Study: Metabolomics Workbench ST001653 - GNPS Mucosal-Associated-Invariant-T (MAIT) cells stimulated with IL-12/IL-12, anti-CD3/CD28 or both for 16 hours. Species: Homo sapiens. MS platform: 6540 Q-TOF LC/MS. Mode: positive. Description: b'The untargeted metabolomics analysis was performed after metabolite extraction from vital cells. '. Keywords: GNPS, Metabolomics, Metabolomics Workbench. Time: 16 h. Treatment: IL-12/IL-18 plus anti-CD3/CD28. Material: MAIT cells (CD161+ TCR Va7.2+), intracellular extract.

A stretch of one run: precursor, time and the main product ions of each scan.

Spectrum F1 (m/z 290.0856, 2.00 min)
176.0649 : 100.0; 80.9476 : 64.4; 101.0717 : 30.7; 170.0793 : 22.7; 118.0845 : 21.9; 158.0450 : 9.8; 245.2984 : 6.5

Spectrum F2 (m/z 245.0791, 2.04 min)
176.1581 : 100.0; 80.9493 : 67.3; 170.0505 : 49.3; 156.0995 : 36.3; 189.1124 : 11.4; 176.2143 : 5.2

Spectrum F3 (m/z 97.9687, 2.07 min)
80.9735 : 100.0

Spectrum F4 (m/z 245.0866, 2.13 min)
113.9749 : 100.0; 160.9000 : 86.7; 170.8501 : 28.5; 68.8490 : 14.2; 158.4464 : 10.6; 70.3170 : 9.9

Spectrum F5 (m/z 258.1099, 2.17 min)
104.1075 : 100.0; 86.0963 : 26.1; 124.9994 : 21.0; 71.0707 : 17.9; 80.9465 : 15.8; 60.0806 : 12.9; 98.0597 : 10.8; 201.0732 : 10.8; 119.0052 : 4.9

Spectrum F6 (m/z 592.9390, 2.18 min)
407.8501 : 100.0; 136.0619 : 48.0; 446.8791 : 39.2; 462.2084 : 36.3; 191.0780 : 34.4; 349.9134 : 31.9; 312.8367 : 28.7; 136.1715 : 20.4; 152.0544 : 18.7; 445.8681 : 16.4

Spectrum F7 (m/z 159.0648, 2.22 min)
85.0280 : 100.0; 71.0479 : 38.8; 72.9373 : 38.7; 120.0824 : 10.0; 76.9276 : 6.5

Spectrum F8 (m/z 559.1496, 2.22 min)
291.0675 : 100.0; 136.0621 : 44.4; 159.0262 : 42.9; 317.9961 : 37.1; 176.0641 : 36.5; 334.8154 : 32.3; 387.0949 : 30.4; 446.0463 : 27.1; 292.0594 : 22.6; 429.8376 : 18.6

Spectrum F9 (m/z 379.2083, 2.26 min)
120.0783 : 100.0; 304.7604 : 63.7; 379.2040 : 59.4; 165.1028 : 49.1; 176.0641 : 48.9; 262.1522 : 38.1; 242.1278 : 32.2; 113.0703 : 30.9; 200.9771 : 24.7; 201.0417 : 23.6

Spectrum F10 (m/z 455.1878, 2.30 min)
455.1851 : 100.0; 80.9482 : 57.6; 85.0747 : 54.0; 415.2645 : 21.4; 227.2420 : 14.7; 438.2363 : 13.6; 263.0670 : 12.8; 181.1273 : 10.7; 177.0598 : 10.1; 105.8871 : 9.9

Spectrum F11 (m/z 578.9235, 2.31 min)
136.0602 : 100.0; 560.9067 : 53.7; 489.9027 : 28.1; 175.1148 : 26.2; 232.0789 : 25.3; 446.8785 : 23.8; 344.9357 : 21.7; 326.0113 : 21.2; 466.8562 : 18.2; 459.8400 : 17.7

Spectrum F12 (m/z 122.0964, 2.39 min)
122.0942 : 100.0; 81.9376 : 27.3; 80.0478 : 24.3; 104.0066 : 10.7; 96.0438 : 6.5; 81.9703 : 1.8
